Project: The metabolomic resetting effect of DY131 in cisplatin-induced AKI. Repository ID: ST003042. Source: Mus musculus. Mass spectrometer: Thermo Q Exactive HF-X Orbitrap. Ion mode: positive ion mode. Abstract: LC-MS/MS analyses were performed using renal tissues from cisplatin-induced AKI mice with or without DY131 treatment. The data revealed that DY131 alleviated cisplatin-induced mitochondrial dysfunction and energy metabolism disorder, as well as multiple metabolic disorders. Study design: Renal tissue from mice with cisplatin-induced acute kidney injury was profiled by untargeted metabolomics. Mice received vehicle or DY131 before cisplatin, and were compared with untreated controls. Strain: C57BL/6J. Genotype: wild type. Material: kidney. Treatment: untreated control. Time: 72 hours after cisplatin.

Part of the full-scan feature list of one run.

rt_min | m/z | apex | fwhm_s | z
2.82 | 837.6 | 1.8e6 | 10 | 1
2.82 | 625.5 | 6.9e5 | 4 | -
2.83 | 784.6 | 3.9e7 | 5 | 1
2.83 | 786.6 | 2.9e7 | 4 | 1
2.83 | 764.5 | 9.9e6 | 5 | 1
2.83 | 627.5 | 1.0e6 | 4 | -
2.83 | 623.5 | 9.1e5 | 4 | -
2.83 | 822.6 | 3.5e5 | 6 | -
2.85 | 740.5 | 1.3e7 | 4 | 1
2.85 | 599.5 | 1.3e6 | 5 | 1
2.86 | 746.6 | 4.2e6 | 6 | 1
2.86 | 772.6 | 9.4e5 | 4 | -
2.88 | 758.6 | 1.3e8 | 5 | 1
2.88 | 760.6 | 6.6e7 | 5 | 1
2.88 | 756.6 | 6.7e6 | 5 | 1
2.88 | 744.6 | 3.1e6 | 6 | 1
2.89 | 742.5 | 2.8e6 | 6 | 1
2.91 | 734.6 | 8.1e7 | 5 | 1
2.91 | 732.6 | 1.7e7 | 4 | 1
2.91 | 730.5 | 2.4e6 | 5 | 1
2.91 | 718.6 | 1.2e6 | 6 | 1
2.92 | 716.5 | 2.9e6 | 4 | 1
2.92 | 720.6 | 2.0e6 | 6 | 1
2.92 | 714.5 | 5.5e5 | 6 | -
2.94 | 706.5 | 6.4e6 | 4 | 1
2.94 | 704.5 | 7.2e5 | 6 | -
2.94 | 692.6 | 6.5e5 | 5 | 1
2.95 | 257.1 | 1.2e6 | 5 | 1
2.97 | 122.1 | 7.7e5 | 11 | -
2.97 | 130.1 | 4.5e5 | 13 | -
2.97 | 147.0 | 3.6e5 | 9 | -
2.98 | 181.0 | 2.4e6 | 10 | 1
2.98 | 222.1 | 9.9e5 | 8 | -
2.98 | 165.1 | 6.1e5 | 8 | -
3.00 | 111.1 | 2.4e6 | 12 | -
3.07 | 137.0 | 5.1e8 | 6 | 1
3.07 | 273.1 | 6.2e6 | 5 | -
3.07 | 159.0 | 4.8e6 | 6 | 1
3.07 | 178.1 | 3.7e6 | 6 | 1
3.07 | 110.0 | 9.7e5 | 7 | -
3.07 | 200.1 | 8.0e5 | 5 | -
3.09 | 114.1 | 6.1e7 | 6 | 1
3.09 | 250.1 | 5.4e6 | 5 | -
3.09 | 175.0 | 1.9e6 | 6 | -
3.09 | 272.1 | 1.3e6 | 8 | -
3.09 | 224.0 | 9.0e5 | 4 | -
3.09 | 227.1 | 6.4e5 | 4 | -
3.10 | 268.1 | 4.9e8 | 7 | 1
3.10 | 404.1 | 6.7e6 | 6 | 1
3.10 | 119.0 | 1.4e6 | 7 | -
3.10 | 177.1 | 6.4e5 | 14 | -
3.10 | 309.1 | 5.1e5 | 5 | -
3.12 | 136.1 | 1.4e8 | 8 | -
3.12 | 266.9 | 1.4e6 | 5 | -
3.14 | 719.1 | 4.0e5 | 6 | -
3.16 | 128.1 | 3.0e6 | 17 | -
3.16 | 713.1 | 2.0e6 | 7 | -
3.16 | 709.1 | 7.7e5 | 5 | -
3.16 | 338.0 | 4.5e5 | 5 | -
3.16 | 340.1 | 4.1e5 | 8 | -
3.17 | 715.1 | 1.6e6 | 6 | -
3.17 | 711.1 | 1.5e6 | 7 | -
3.17 | 717.1 | 8.2e5 | 7 | -
3.19 | 84.1 | 4.2e5 | 42 | -
3.19 | 102.1 | 3.8e5 | 33 | -
3.21 | 188.1 | 1.8e6 | 6 | 1
3.21 | 198.0 | 7.7e5 | 9 | -
3.24 | 331.2 | 2.7e6 | 5 | 1
3.27 | 400.3 | 4.2e5 | 5 | -
3.30 | 128.1 | 3.6e6 | 11 | 1
3.30 | 87.1 | 4.8e5 | 20 | -
3.30 | 206.1 | 3.9e5 | 21 | -
3.30 | 199.0 | 3.7e5 | 20 | -
3.31 | 703.6 | 2.3e7 | 7 | 1
3.31 | 701.6 | 1.1e7 | 6 | 1
3.31 | 181.0 | 4.1e6 | 22 | 1
3.31 | 222.1 | 1.6e6 | 21 | -
3.31 | 472.3 | 1.3e6 | 4 | 1
3.31 | 456.4 | 6.8e5 | 5 | -
3.31 | 454.4 | 5.3e5 | 4 | -
3.33 | 226.1 | 1.8e6 | 5 | 1
3.33 | 112.1 | 1.4e6 | 5 | -
3.33 | 145.0 | 5.5e5 | 24 | 1
3.33 | 689.6 | 3.6e5 | 5 | -
3.34 | 448.3 | 4.1e6 | 5 | 1
3.34 | 165.1 | 1.0e6 | 21 | -
3.34 | 122.1 | 6.5e5 | 17 | -
3.36 | 123.1 | 6.6e6 | 25 | -
3.36 | 426.4 | 4.6e6 | 4 | 1
3.36 | 428.4 | 3.7e6 | 5 | 1
3.37 | 175.1 | 1.9e6 | 3 | -
3.39 | 811.7 | 5.1e6 | 5 | 1
3.39 | 813.7 | 4.6e6 | 5 | 1
3.39 | 424.3 | 4.0e6 | 4 | 1
3.39 | 799.7 | 3.8e5 | 5 | 1
3.40 | 400.3 | 8.1e6 | 4 | 1
3.40 | 130.1 | 2.0e6 | 5 | -
3.40 | 785.6 | 1.9e6 | 5 | 1
3.40 | 809.7 | 7.2e5 | 5 | -
3.40 | 162.1 | 4.0e5 | 6 | -
3.42 | 164.1 | 2.5e6 | 5 | -
3.42 | 398.3 | 1.3e6 | 5 | 1
3.42 | 757.6 | 4.5e5 | 5 | -
3.43 | 166.1 | 1.7e6 | 5 | -
3.43 | 759.6 | 4.7e5 | 5 | -
3.45 | 190.0 | 1.4e6 | 5 | -
3.45 | 731.6 | 9.4e5 | 5 | 1
3.45 | 396.3 | 6.3e5 | 4 | -
3.45 | 729.6 | 6.3e5 | 4 | 1
3.45 | 196.1 | 4.4e5 | 5 | -
3.46 | 725.6 | 8.2e5 | 6 | 1
3.46 | 717.6 | 3.8e5 | 5 | 1
3.46 | 436.4 | 3.6e5 | 4 | -
3.48 | 703.6 | 7.6e7 | 5 | 1
3.48 | 184.1 | 5.6e6 | 6 | 1
3.48 | 372.3 | 1.2e6 | 5 | 1
3.48 | 370.3 | 6.0e5 | 5 | 1
3.48 | 391.8 | 4.6e5 | 5 | -
3.48 | 125.0 | 4.3e5 | 5 | -
3.48 | 723.5 | 3.9e5 | 5 | 1
3.48 | 99.0 | 3.6e5 | 6 | -
3.49 | 701.6 | 3.5e7 | 5 | 1
3.51 | 568.3 | 9.3e6 | 3 | -
3.51 | 689.6 | 1.5e6 | 4 | -
3.51 | 675.5 | 1.1e6 | 4 | -
3.52 | 544.3 | 7.2e6 | 3 | -
3.52 | 142.0 | 3.5e6 | 4 | -
3.52 | 160.1 | 1.4e6 | 4 | 1
3.52 | 124.0 | 7.4e5 | 5 | -
3.52 | 368.3 | 6.4e5 | 5 | -
3.54 | 568.3 | 2.2e7 | 3 | 1
3.54 | 506.4 | 6.1e5 | 5 | -
3.54 | 590.3 | 4.8e5 | 4 | -
3.55 | 544.3 | 1.6e7 | 3 | 1
3.57 | 520.3 | 7.4e6 | 3 | -
3.57 | 480.3 | 1.6e6 | 6 | 1
3.57 | 928.6 | 1.2e6 | 5 | 1
3.57 | 911.6 | 4.7e5 | 5 | 1
3.58 | 522.4 | 1.5e7 | 5 | -
3.58 | 627.5 | 7.4e6 | 5 | 1
3.58 | 128.1 | 3.8e6 | 20 | -
3.58 | 651.5 | 2.5e6 | 5 | 1
3.58 | 904.6 | 2.2e6 | 5 | 1
3.58 | 887.6 | 1.2e6 | 5 | 1
3.58 | 542.3 | 8.1e5 | 5 | -
3.58 | 115.1 | 3.8e5 | 5 | -
3.60 | 520.3 | 2.5e7 | 4 | 1
3.60 | 623.5 | 2.5e6 | 4 | 1
3.60 | 900.6 | 9.5e5 | 4 | -
3.60 | 883.5 | 5.0e5 | 3 | -
3.60 | 902.6 | 4.1e5 | 4 | -
3.61 | 496.3 | 2.8e7 | 3 | -
3.61 | 552.4 | 2.1e6 | 4 | 1
3.61 | 599.5 | 2.1e6 | 4 | 1
3.61 | 527.3 | 9.3e5 | 7 | -
3.61 | 385.3 | 8.1e5 | 5 | 1
3.61 | 876.6 | 6.9e5 | 3 | 1
3.61 | 166.1 | 5.1e5 | 5 | -
3.61 | 298.1 | 4.4e5 | 5 | -
3.61 | 859.5 | 4.0e5 | 3 | -
3.63 | 502.3 | 3.6e6 | 4 | 1
3.63 | 836.5 | 1.8e6 | 6 | 1
3.63 | 361.3 | 1.0e6 | 5 | 1
3.63 | 550.4 | 1.0e6 | 4 | -
3.63 | 464.3 | 7.8e5 | 5 | 1
3.64 | 524.4 | 5.1e7 | 4 | -
3.64 | 538.4 | 1.3e6 | 5 | -
3.64 | 494.3 | 7.2e5 | 5 | -
3.64 | 603.5 | 3.6e5 | 6 | -
3.66 | 812.5 | 4.9e6 | 7 | 1
3.66 | 438.3 | 9.3e5 | 4 | 1
3.67 | 525.4 | 3.0e7 | 5 | 1
3.67 | 808.5 | 9.8e5 | 7 | 1
3.67 | 810.5 | 5.8e5 | 6 | -
3.67 | 1047.7 | 4.1e5 | 3 | -
3.69 | 522.4 | 2.0e7 | 4 | 1
3.69 | 510.4 | 3.4e6 | 4 | -
3.69 | 784.5 | 2.1e6 | 6 | 1
3.69 | 575.5 | 3.7e5 | 8 | 1
3.69 | 1019.7 | 3.5e5 | 4 | 1
3.70 | 520.3 | 1.5e7 | 4 | 1
3.70 | 442.4 | 9.8e5 | 4 | 1
3.72 | 496.3 | 1.8e8 | 4 | 1
3.72 | 991.7 | 3.4e6 | 4 | 1
3.72 | 184.1 | 1.1e6 | 5 | -
3.72 | 104.1 | 7.8e5 | 8 | 1
3.72 | 496.1 | 7.4e5 | 4 | -
3.72 | 788.5 | 6.1e5 | 6 | 1
3.72 | 478.3 | 5.7e5 | 6 | -
3.72 | 493.3 | 4.3e5 | 3 | -
3.73 | 518.3 | 1.8e6 | 4 | -
3.73 | 508.4 | 1.5e6 | 5 | 1
3.73 | 534.3 | 7.1e5 | 4 | 1
3.73 | 790.6 | 4.0e5 | 6 | -
3.75 | 494.3 | 2.2e6 | 4 | 1
3.75 | 502.3 | 1.8e6 | 4 | -
3.75 | 440.3 | 6.9e5 | 4 | -
3.76 | 146.1 | 5.8e6 | 5 | 1
3.76 | 87.0 | 4.6e5 | 5 | -
3.78 | 482.4 | 1.4e7 | 4 | 1
